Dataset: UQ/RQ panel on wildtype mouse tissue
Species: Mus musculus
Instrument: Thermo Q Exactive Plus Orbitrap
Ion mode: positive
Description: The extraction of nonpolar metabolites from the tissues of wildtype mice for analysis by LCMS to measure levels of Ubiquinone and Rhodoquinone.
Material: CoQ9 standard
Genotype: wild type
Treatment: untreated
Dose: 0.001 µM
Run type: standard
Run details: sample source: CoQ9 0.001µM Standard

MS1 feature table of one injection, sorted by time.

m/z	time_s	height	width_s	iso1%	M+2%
888.7	560	1.1e4	4	-	-
807.6	560	9.4e3	3	-	-
613.6	560	3.1e4	1	-	-
629.5	560	1.9e4	2	-	-
601.5	560	1.2e4	3	-	-
659.5	560	1.2e4	1	-	-
688.5	560	1.6e4	7	-	-
743.6	560	1.0e4	3	-	-
618.6	560	9.1e3	1	-	-
685.5	560	6.6e4	1	-	-
642.5	560	1.3e4	3	-	-
697.6	560	1.2e4	2	-	-
879.8	560	9.6e3	1	-	-
772.6	560	9.6e3	14	-	-
600.6	560	1.9e4	5	56	-
630.8	560	1.8e4	24	-	-
646.8	560	1.7e4	1	-	-
714.7	560	1.4e4	2	-	-
757.6	560	1.4e4	1	-	-
653.5	560	1.0e4	3	-	-
860.7	560	9.7e3	3	-	-
899.7	561	2.7e4	31	-	-
641.4	561	1.8e4	2	-	-
888.7	561	1.5e4	4	-	-
698.8	561	1.3e4	1	-	-
611.6	561	1.3e4	2	-	-
662.7	561	1.2e4	3	-	-
659.5	561	1.2e4	1	-	-
643.4	561	1.2e4	1	-	-
771.6	561	1.1e4	3	-	-
730.7	561	1.1e4	7	-	-
766.8	561	1.0e4	1	-	-
831.6	561	9.4e3	3	-	-
638.6	561	1.9e4	3	-	-
659.5	561	1.5e4	0	-	-
682.8	561	9.3e3	1	-	-
603.5	561	5.6e4	1	-	-
620.4	561	4.1e4	11	-	-
657.5	561	1.9e4	4	-	-
840.7	561	1.6e4	10	-	-
662.7	561	1.2e4	1	47	-
696.6	561	2.2e4	3	46	-
646.8	561	1.3e4	2	-	-
771.6	561	1.2e4	2	-	-
656.5	561	1.1e4	3	-	-
618.6	561	9.2e3	2	-	-
834.6	561	9.1e3	5	-	-
833.6	562	1.0e4	2	-	-
662.7	562	9.1e3	1	-	-
697.6	563	1.3e4	1	-	-
611.6	563	1.1e4	1	-	-
943.7	563	2.3e4	5	-	-
773.6	563	1.6e4	2	-	-
877.7	563	1.2e4	7	-	-
879.8	563	1.1e4	1	-	-
970.7	563	9.7e3	14	-	-
685.5	563	6.6e4	1	-	-
613.6	563	3.4e4	1	-	-
662.7	563	1.3e4	5	-	-
698.8	563	1.2e4	2	-	-
771.6	563	1.1e4	1	-	-
618.6	563	9.2e3	1	-	-
851.7	563	1.0e4	2	-	-
659.5	563	1.2e4	1	-	-
704.5	564	9.7e3	3	-	-
628.5	564	2.1e4	5	-	-
697.6	564	1.1e4	1	-	-
613.6	564	3.2e4	1	-	-
773.6	564	1.6e4	2	-	-
757.6	564	1.2e4	3	-	-
611.6	564	1.1e4	2	-	-
820.6	564	9.2e3	8	-	-
962.7	564	9.2e3	8	-	-
642.5	564	1.5e4	2	-	-
698.8	564	1.1e4	4	-	-
888.7	564	1.1e4	4	-	-
668.6	564	2.9e4	2	-	-
638.6	564	1.6e4	2	-	-
716.6	564	1.4e4	4	-	-
611.7	564	9.7e3	1	-	-
696.6	565	2.1e4	1	48	-
615.6	565	5.9e4	9	-	-
630.6	565	3.6e4	7	27	-
632.6	565	2.4e4	6	45	-
835.6	565	1.7e4	19	-	-
657.5	565	1.6e4	1	-	-
829.6	565	1.6e4	3	-	-
971.7	565	1.2e4	13	-	-
878.7	565	1.1e4	1	-	-
628.5	565	2.2e4	2	-	-
659.5	565	1.5e4	1	-	-
879.8	565	1.4e4	2	-	-
661.5	565	1.3e4	3	-	-
641.4	565	1.3e4	2	-	-
618.6	565	1.0e4	3	-	-
603.5	565	6.3e4	5	-	-
646.8	565	1.5e4	3	-	-
656.5	565	1.0e4	4	-	-
672.5	565	1.8e4	18	-	-
771.6	565	1.2e4	2	-	-
877.7	565	1.0e4	2	-	-
682.5	565	1.1e4	3	-	-
757.6	566	1.1e4	1	-	-
661.5	566	9.9e3	2	-	-
696.6	566	1.9e4	1	53	-
617.5	566	1.2e4	3	-	-
964.7	566	1.0e4	5	-	-
638.6	566	1.7e4	1	-	-
857.7	567	2.3e4	2	-	-
696.6	567	2.0e4	1	-	-
657.5	567	1.7e4	2	-	-
659.5	567	1.3e4	2	-	-
757.6	567	1.0e4	1	-	-
878.7	567	1.0e4	4	-	-
824.6	567	9.3e3	4	-	-
668.6	567	2.7e4	1	-	-
829.6	567	1.3e4	2	-	-
874.8	567	1.2e4	4	-	-
682.8	567	1.1e4	3	-	-
877.7	567	1.1e4	4	-	-
817.6	567	1.0e4	2	-	-
973.7	567	9.9e3	3	-	-
956.7	567	9.4e3	9	-	-
968.7	567	9.1e3	3	-	-
780.6	567	9.2e3	5	-	-
638.6	567	1.8e4	2	-	-
656.5	567	9.6e3	1	-	-
668.6	567	2.8e4	1	-	-
773.6	567	1.8e4	3	-	-
858.7	567	1.8e4	23	-	-
657.5	567	1.7e4	2	-	-
642.5	567	1.7e4	9	-	-
641.5	567	1.2e4	2	-	-
659.5	567	1.1e4	1	-	-
698.8	567	9.7e3	1	49	-
900.7	568	1.3e4	4	-	-
704.5	568	1.2e4	1	-	-
617.6	568	1.1e4	2	-	-
641.4	568	1.5e4	3	-	-
857.7	568	2.3e4	1	-	-
759.6	568	1.8e4	15	-	-
771.6	568	1.5e4	3	-	-
646.8	568	1.5e4	1	-	-
659.5	568	1.2e4	2	-	-
618.6	568	9.9e3	2	-	-
943.7	568	2.5e4	10	-	-
655.5	568	1.7e4	16	68	-
877.7	568	1.4e4	1	-	-
758.6	568	1.3e4	2	-	-
829.6	568	1.2e4	1	-	-
611.6	568	1.1e4	4	-	-
781.6	568	1.1e4	3	-	-
714.7	568	1.0e4	3	-	-
668.6	568	2.2e4	1	-	-
888.7	568	1.5e4	5	-	-
757.6	568	1.3e4	3	-	-
873.7	568	9.6e3	2	-	-
779.6	568	1.0e4	18	-	-
975.8	569	9.3e3	5	-	-
613.6	569	4.4e4	1	31	-
610.6	569	3.0e4	6	-	-
857.7	569	2.6e4	1	-	-
641.4	569	2.2e4	1	-	-
600.6	569	1.8e4	2	-	-
843.7	569	1.6e4	14	-	-
638.6	569	1.5e4	1	57	-
662.7	569	1.3e4	2	-	-
646.8	569	1.3e4	1	-	-
697.6	569	1.2e4	3	-	-
831.6	569	1.2e4	4	-	-
682.8	569	1.1e4	1	-	-
731.5	569	1.1e4	7	-	-
704.5	569	9.8e3	1	-	-
815.6	569	1.5e4	10	-	-
798.6	569	1.1e4	4	-	-
771.6	569	9.8e3	1	-	-
628.5	569	2.1e4	2	-	-
615.6	569	6.0e4	5	-	-
862.7	569	9.7e3	2	-	-
682.8	569	9.2e3	1	-	-
668.6	570	2.9e4	3	-	-
704.5	570	1.0e4	2	-	-
696.6	570	2.1e4	1	-	-
613.6	570	3.2e4	1	-	-
777.6	570	1.3e4	3	-	-
689.5	570	1.1e4	2	-	-
622.4	570	1.0e4	1	-	-
834.6	570	9.6e3	6	-	-
857.7	570	1.9e4	1	-	-
757.6	570	1.4e4	3	-	-
646.8	570	1.3e4	1	-	-
628.5	570	2.2e4	2	-	-
731.5	570	1.1e4	2	-	-
656.5	570	9.4e3	2	-	-
714.7	570	1.3e4	8	-	-
696.6	571	2.1e4	1	-	-
730.7	571	1.3e4	5	-	-
888.7	571	1.3e4	2	-	-
646.8	571	1.2e4	1	-	-
613.6	571	4.0e4	2	-	-
